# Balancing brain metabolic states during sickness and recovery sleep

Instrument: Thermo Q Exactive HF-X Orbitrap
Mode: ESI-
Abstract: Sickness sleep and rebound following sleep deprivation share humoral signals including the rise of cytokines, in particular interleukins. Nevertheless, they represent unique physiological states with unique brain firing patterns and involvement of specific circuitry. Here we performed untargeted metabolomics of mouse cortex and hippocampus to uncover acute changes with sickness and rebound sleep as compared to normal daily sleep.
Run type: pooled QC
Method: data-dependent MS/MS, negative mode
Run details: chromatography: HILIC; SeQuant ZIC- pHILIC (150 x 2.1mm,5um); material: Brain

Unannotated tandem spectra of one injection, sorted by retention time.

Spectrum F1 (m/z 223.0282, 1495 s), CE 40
strong (>30%): 223.0284
medium (5-30%): 74.9906 149.0094
weak (<5%): 78.9588 112.0771 116.9287 206.9961

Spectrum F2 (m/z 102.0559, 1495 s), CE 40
strong (>30%): 61.9880 73.0296 102.0557

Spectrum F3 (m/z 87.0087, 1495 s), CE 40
strong (>30%): 78.9588 87.0086

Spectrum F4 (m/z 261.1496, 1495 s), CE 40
strong (>30%): 93.0344 137.0244 261.1512
medium (5-30%): 96.1081

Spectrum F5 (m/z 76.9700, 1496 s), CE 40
strong (>30%): 76.9700
weak (<5%): 59.9670 59.9852 61.9641

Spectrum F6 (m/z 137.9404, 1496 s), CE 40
strong (>30%): 108.0216
medium (5-30%): 111.9374 137.9403
weak (<5%): 80.0266 91.0184 92.0268

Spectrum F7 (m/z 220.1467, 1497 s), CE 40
strong (>30%): 220.1467
medium (5-30%): 148.0527 205.1232
weak (<5%): 51.9860 55.0441 55.0466 67.8887 205.1017

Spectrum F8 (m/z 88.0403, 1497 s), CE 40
strong (>30%): 56.9344 88.0401

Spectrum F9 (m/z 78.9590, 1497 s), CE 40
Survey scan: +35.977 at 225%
strong (>30%): 78.9590
medium (5-30%): 78.9188
weak (<5%): 79.0298

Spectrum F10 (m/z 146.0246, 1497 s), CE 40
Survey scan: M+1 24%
strong (>30%): 146.0247
medium (5-30%): 61.9883
weak (<5%): 89.8854 104.9924

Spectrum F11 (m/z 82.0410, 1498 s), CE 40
strong (>30%): 53.0104 55.9445 82.0409

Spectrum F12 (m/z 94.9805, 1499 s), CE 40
strong (>30%): 77.9695
weak (<5%): 76.9700 78.9590

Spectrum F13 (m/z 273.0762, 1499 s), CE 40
strong (>30%): 61.9882 116.9284
weak (<5%): 99.9258 231.9619 254.8737

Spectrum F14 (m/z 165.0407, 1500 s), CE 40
strong (>30%): 79.9572 121.0293 149.0094
medium (5-30%): 74.9907 80.9649 165.0411
weak (<5%): 91.0214 93.0012 93.0342 136.0177 137.0240 147.8928 150.0097 150.0316

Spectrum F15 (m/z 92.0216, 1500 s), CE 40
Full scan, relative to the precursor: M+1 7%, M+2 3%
strong (>30%): 75.9901
medium (5-30%): 59.9670 65.0144 74.9907 75.9942 92.0213
weak (<5%): 60.9666 70.0968

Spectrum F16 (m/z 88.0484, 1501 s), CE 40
strong (>30%): 88.0483
medium (5-30%): 68.5439

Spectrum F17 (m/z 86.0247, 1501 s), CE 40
strong (>30%): 86.0247
medium (5-30%): 74.9977

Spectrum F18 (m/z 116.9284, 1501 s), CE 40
strong (>30%): 100.9258
weak (<5%): 78.7080 90.5359

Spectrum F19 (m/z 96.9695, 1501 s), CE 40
strong (>30%): 78.9590 78.9668
medium (5-30%): 96.9695
weak (<5%): 60.9930 69.0346 76.9699

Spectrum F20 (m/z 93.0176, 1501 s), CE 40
strong (>30%): 73.0114 74.9907 76.9875
medium (5-30%): 65.0395

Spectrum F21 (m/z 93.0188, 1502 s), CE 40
strong (>30%): 73.0115 74.9907 76.9876
medium (5-30%): 65.0395

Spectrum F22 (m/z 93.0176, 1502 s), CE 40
strong (>30%): 65.0396 73.0115 74.9907 76.9876

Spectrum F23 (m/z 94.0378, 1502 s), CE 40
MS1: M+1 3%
strong (>30%): 76.9700 94.0377
medium (5-30%): 66.0348
weak (<5%): 74.0107 75.9902

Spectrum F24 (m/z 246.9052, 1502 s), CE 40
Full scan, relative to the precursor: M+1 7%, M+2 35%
strong (>30%): 246.9052
medium (5-30%): 230.3863
weak (<5%): 56.8548

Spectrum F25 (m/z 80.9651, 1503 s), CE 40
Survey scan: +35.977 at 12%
strong (>30%): 78.9589 80.9651
weak (<5%): 62.9640

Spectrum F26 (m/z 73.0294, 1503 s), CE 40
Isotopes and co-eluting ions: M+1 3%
strong (>30%): 73.0294
weak (<5%): 71.0137

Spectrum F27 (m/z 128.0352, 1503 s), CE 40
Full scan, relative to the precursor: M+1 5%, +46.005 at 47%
strong (>30%): 128.0352
weak (<5%): 67.3971 68.8129 77.9265 108.2161 109.0453

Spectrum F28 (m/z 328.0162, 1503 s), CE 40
strong (>30%): 116.9285
medium (5-30%): 99.9250 166.0544

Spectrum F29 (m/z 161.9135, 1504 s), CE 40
strong (>30%): 115.9206
medium (5-30%): 161.9133
weak (<5%): 57.0363 61.9879 77.9747 144.8909 145.8910

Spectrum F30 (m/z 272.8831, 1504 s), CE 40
strong (>30%): 61.9882 116.9284
medium (5-30%): 272.8828
weak (<5%): 152.8093 169.2108 183.8675 196.0650 230.9842 236.8624 254.8717

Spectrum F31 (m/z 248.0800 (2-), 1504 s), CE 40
strong (>30%): 184.0016 248.0800
medium (5-30%): 176.9942 184.5042
weak (<5%): 72.8068 90.3124 103.3643 191.0085 226.6737 233.4306 233.4530 296.1996 407.2014 455.8418

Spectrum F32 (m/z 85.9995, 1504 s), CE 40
strong (>30%): 85.9996
medium (5-30%): 53.5643

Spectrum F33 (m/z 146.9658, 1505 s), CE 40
strong (>30%): 61.9882
medium (5-30%): 111.1800
weak (<5%): 64.2477 83.0223

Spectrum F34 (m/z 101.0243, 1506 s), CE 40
strong (>30%): 57.0344 101.0245

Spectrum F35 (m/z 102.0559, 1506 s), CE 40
strong (>30%): 61.9881 73.0294 102.0558
medium (5-30%): 98.9484

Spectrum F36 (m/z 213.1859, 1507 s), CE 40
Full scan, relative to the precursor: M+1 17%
strong (>30%): 213.1859
weak (<5%): 158.8612

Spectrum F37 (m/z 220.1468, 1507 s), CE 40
strong (>30%): 220.1468
medium (5-30%): 148.0529 205.1232
weak (<5%): 55.0361 55.0442 55.0469 155.1458

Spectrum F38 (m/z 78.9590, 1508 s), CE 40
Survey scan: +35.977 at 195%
strong (>30%): 78.9590
weak (<5%): 63.3197 71.0663

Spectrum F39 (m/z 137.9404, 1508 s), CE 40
strong (>30%): 108.0216
medium (5-30%): 111.9374 137.9408
weak (<5%): 80.0263 91.0189 92.0268

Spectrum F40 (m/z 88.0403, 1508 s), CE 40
strong (>30%): 58.5677 70.7178 76.2821 76.6334 78.2224 82.9952 88.0403

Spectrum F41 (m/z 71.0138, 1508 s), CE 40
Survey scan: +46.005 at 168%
strong (>30%): 71.0138
medium (5-30%): 53.0029

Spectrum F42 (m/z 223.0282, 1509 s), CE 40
strong (>30%): 223.0283
medium (5-30%): 74.9908 78.9588 149.0093
weak (<5%): 93.0007 206.9977

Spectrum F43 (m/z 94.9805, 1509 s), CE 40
strong (>30%): 77.9695
medium (5-30%): 78.9588
weak (<5%): 60.4617 63.8602

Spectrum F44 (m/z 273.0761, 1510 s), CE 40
strong (>30%): 61.9882 116.9284
weak (<5%): 79.9556 93.9873 99.9259 109.0269 111.0373 114.1432 236.8613

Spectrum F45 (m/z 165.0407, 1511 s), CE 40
strong (>30%): 79.9573 121.0294 149.0094
medium (5-30%): 74.9907 165.0413
weak (<5%): 66.9533 80.9651 91.0220 93.0009 93.0343 123.0909 137.0250 147.8928 150.0323

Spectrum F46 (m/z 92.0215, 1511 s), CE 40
strong (>30%): 75.9902
medium (5-30%): 59.9669 60.9664 65.0143 74.9908 75.9942 92.0199
weak (<5%): 73.0022 75.8747

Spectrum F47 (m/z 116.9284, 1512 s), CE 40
strong (>30%): 100.9258
weak (<5%): 61.8969 64.0188 86.0279 98.9556

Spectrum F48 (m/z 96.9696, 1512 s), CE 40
strong (>30%): 78.9590
medium (5-30%): 78.9667 96.9696
weak (<5%): 69.0342 76.9701

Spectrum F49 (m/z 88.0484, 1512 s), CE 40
strong (>30%): 88.0486
medium (5-30%): 64.2920

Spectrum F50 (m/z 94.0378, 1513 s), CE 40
strong (>30%): 76.9699 94.0379
medium (5-30%): 66.0347
weak (<5%): 52.9533 74.0110 75.9903 78.9731

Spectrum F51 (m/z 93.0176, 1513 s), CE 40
strong (>30%): 65.0396 73.0115 74.9907 76.9876

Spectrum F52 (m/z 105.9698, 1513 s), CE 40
strong (>30%): 65.0144 78.9590
medium (5-30%): 59.9963 64.0191 105.9699

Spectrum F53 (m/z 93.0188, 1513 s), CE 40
strong (>30%): 65.0395 73.0115 74.9907 76.9876

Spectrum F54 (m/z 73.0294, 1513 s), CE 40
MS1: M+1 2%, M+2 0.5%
strong (>30%): 73.0294
weak (<5%): 72.9929

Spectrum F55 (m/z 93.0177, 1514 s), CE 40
strong (>30%): 65.0395 73.0116 74.9907 76.9876

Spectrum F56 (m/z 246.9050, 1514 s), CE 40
strong (>30%): 246.9052
weak (<5%): 53.0698 94.0473

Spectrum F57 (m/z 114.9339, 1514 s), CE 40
strong (>30%): 114.9340
medium (5-30%): 71.0501 97.9313
weak (<5%): 65.8976 71.0138

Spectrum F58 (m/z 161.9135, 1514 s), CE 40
strong (>30%): 115.9206
medium (5-30%): 161.9130
weak (<5%): 61.9881 82.0816 144.8912

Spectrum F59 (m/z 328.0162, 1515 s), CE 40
strong (>30%): 116.9284
medium (5-30%): 166.0545 304.2852
weak (<5%): 99.9252 168.0869

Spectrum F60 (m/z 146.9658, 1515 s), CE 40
strong (>30%): 61.9882
weak (<5%): 96.1332
